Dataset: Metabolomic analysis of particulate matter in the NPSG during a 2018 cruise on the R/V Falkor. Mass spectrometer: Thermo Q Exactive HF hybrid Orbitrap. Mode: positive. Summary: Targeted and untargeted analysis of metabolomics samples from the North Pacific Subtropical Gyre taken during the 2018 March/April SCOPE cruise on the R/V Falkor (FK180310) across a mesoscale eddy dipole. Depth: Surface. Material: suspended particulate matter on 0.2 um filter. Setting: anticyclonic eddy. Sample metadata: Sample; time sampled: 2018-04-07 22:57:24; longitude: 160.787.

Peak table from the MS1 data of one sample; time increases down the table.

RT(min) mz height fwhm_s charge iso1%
8.87 198.149 4.5e4 12 - -
8.88 165.132 3.5e5 17 1 13
8.88 289.139 1.5e5 14 - -
8.88 715.542 6.1e4 37 - -
8.88 141.067 4.0e4 12 - -
8.88 129.091 3.8e4 7 - -
8.90 714.028 1.9e5 52 - -
8.90 396.009 5.5e4 51 - -
8.90 502.015 4.9e4 41 - -
8.91 601.018 4.9e4 7 - -
8.91 257.990 3.9e4 12 - -
8.95 249.185 4.2e4 10 - -
8.96 90.055 1.1e5 12 - -
8.98 263.932 3.8e4 13 - -
9.01 554.537 6.8e4 42 - -
9.01 555.535 6.3e4 48 - -
9.01 185.034 4.5e4 12 - -
9.02 160.108 8.4e4 6 - -
9.02 189.123 6.8e4 12 - -
9.02 654.072 5.0e4 42 - -
9.02 182.067 4.4e4 9 - -
9.02 227.305 3.9e4 7 - -
9.04 115.123 1.8e5 14 - -
9.04 390.054 4.7e4 38 - -
9.05 135.048 2.2e5 4 - -
9.05 215.897 6.5e4 7 - -
9.07 314.544 5.7e4 33 - -
9.08 116.119 3.6e5 9 - -
9.08 470.558 6.2e4 25 - -
9.10 236.926 4.1e4 9 - -
9.11 192.123 1.9e5 10 - -
9.11 312.547 1.8e5 31 - -
9.11 421.549 1.3e5 24 - -
9.11 708.074 1.0e5 46 - -
9.11 196.181 6.2e4 6 - -
9.11 873.572 5.0e4 19 - -
9.11 601.069 4.9e4 24 - -
9.11 875.569 4.8e4 27 - -
9.13 389.056 3.4e5 54 - -
9.13 658.067 3.3e5 47 - -
9.13 711.570 1.0e5 29 - -
9.13 329.134 7.1e4 14 - -
9.13 191.074 5.8e4 12 - -
9.13 598.023 5.0e4 29 - -
9.13 175.108 5.0e4 10 - -
9.13 213.112 4.7e4 7 - -
9.13 98.097 4.4e4 28 - -
9.14 289.041 1.7e5 54 - -
9.14 195.069 1.2e5 12 - -
9.14 553.558 1.1e5 37 - -
9.14 183.161 7.5e4 12 - -
9.14 502.051 4.8e4 32 - -
9.14 548.066 4.7e4 29 - -
9.14 171.065 4.0e4 9 - -
9.14 185.117 3.8e4 8 - -
9.16 148.061 7.5e4 6 - -
9.17 186.160 3.4e5 6 - -
9.17 337.051 1.9e5 46 - -
9.17 122.072 1.8e5 8 - -
9.17 232.044 1.3e5 67 - -
9.17 310.550 1.1e5 38 - -
9.17 100.112 9.1e4 10 - -
9.17 666.054 6.3e4 19 - -
9.17 710.571 6.0e4 21 - -
9.17 73.035 5.6e4 32 - -
9.17 474.552 5.5e4 29 - -
9.17 823.065 4.6e4 19 - -
9.17 343.042 4.0e4 39 - -
9.19 874.074 3.0e5 29 - -
9.19 608.059 2.2e5 29 - -
9.19 116.107 1.5e5 6 - -
9.19 90.092 1.4e5 7 - -
9.19 394.048 8.0e4 37 - -
9.19 60.082 6.8e4 4 - -
9.19 821.069 6.0e4 32 - -
9.19 140.082 4.9e4 10 - -
9.21 184.145 1.8e5 5 - -
9.21 140.107 9.3e4 5 - -
9.21 611.054 8.7e4 40 - -
9.21 165.114 4.6e4 6 - -
9.22 201.123 3.4e5 5 - -
9.22 366.549 1.4e5 37 - -
9.22 71.038 1.3e5 51 - -
9.22 144.113 1.2e5 4 - -
9.22 86.097 1.2e5 3 - -
9.22 172.144 1.1e5 4 - -
9.22 110.060 1.1e5 6 - -
9.22 138.103 6.8e4 6 - -
9.22 83.038 6.3e4 45 - -
9.22 872.574 4.5e4 14 - -
9.22 879.064 4.4e4 18 - -
9.24 339.048 3.4e5 50 - -
9.24 418.553 3.3e5 33 - -
9.24 606.062 3.3e5 32 - -
9.24 137.063 3.3e5 5 - -
9.24 73.077 3.2e5 4 - -
9.24 207.984 2.9e5 54 - -
9.24 662.061 2.7e5 46 - -
9.24 344.041 2.6e5 57 - -
9.24 128.118 2.5e5 5 - -
